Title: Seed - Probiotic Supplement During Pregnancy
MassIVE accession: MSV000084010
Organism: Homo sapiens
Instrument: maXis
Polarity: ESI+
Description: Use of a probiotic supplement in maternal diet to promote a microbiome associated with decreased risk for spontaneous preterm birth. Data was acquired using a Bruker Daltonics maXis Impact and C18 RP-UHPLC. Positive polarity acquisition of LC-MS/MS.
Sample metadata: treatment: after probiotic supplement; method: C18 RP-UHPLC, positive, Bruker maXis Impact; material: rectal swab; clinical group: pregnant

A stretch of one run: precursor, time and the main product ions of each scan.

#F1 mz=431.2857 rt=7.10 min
71.0874;1 85.1010;1 87.0435;1 89.0604;9 102.0687;3 133.0878;8 145.0186;1 159.1213;2 189.0461;2 207.0572;1 233.0737;2 251.0777;1 277.1002;3 321.1239;1 406.2586;1 406.7598;2 428.2761;9 428.7781;14 429.2799;5 429.3236;29 429.7745;2 431.2852;100

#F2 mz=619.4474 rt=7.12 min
476.0006;1 477.9955;1 540.0130;2 558.0253;1 619.4475;100

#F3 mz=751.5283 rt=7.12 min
751.5278;100

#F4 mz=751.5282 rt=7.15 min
751.5276;100

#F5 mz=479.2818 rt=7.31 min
109.0063;4 137.0008;45 147.0227;4 173.0022;4 175.0154;2 191.0121;14 193.0643;6 200.9960;11 219.0069;100 220.0102;8 237.0182;9 275.0695;7 293.0805;8 349.1454;6 359.1866;2 477.3234;8

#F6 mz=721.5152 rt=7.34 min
325.2032;1 719.5041;1 721.5151;100

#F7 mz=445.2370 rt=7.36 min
159.0192;7 177.0299;4 179.0692;32 180.0723;3 231.0411;4 259.0364;30 260.0400;3 277.0470;4 287.1045;8 289.1193;2 315.0997;38 316.1032;5 333.1106;20 334.1137;3 343.1681;9 344.1714;2 345.1825;3 371.1634;8 389.1738;45 390.1774;8 443.3388;88 445.2369;100

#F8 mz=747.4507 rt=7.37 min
315.1003;4 389.1745;9 445.2375;100 446.2409;27 447.2422;4

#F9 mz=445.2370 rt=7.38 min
159.0190;8 177.0298;5 179.0690;38 180.0723;3 202.9733;2 231.0411;5 259.0362;32 260.0399;3 277.0471;4 287.1048;9 289.1200;3 315.0996;38 316.1025;5 333.1104;21 334.1136;3 343.1674;11 345.1828;4 371.1629;7 389.1736;44 390.1768;8 443.3386;100 445.2367;91

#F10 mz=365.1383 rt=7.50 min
105.0355;11 142.9389;41 365.1390;100

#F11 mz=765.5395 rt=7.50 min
337.1101;2 451.2732;7 452.2751;2 762.4497;1 762.5182;1 763.5049;1 765.5405;100

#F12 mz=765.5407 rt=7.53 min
227.1273;1 337.1093;3 451.2259;1 451.2719;12 452.2730;5 453.2747;1 762.4525;1 762.5447;2 763.4719;1 763.5229;2 765.5400;100
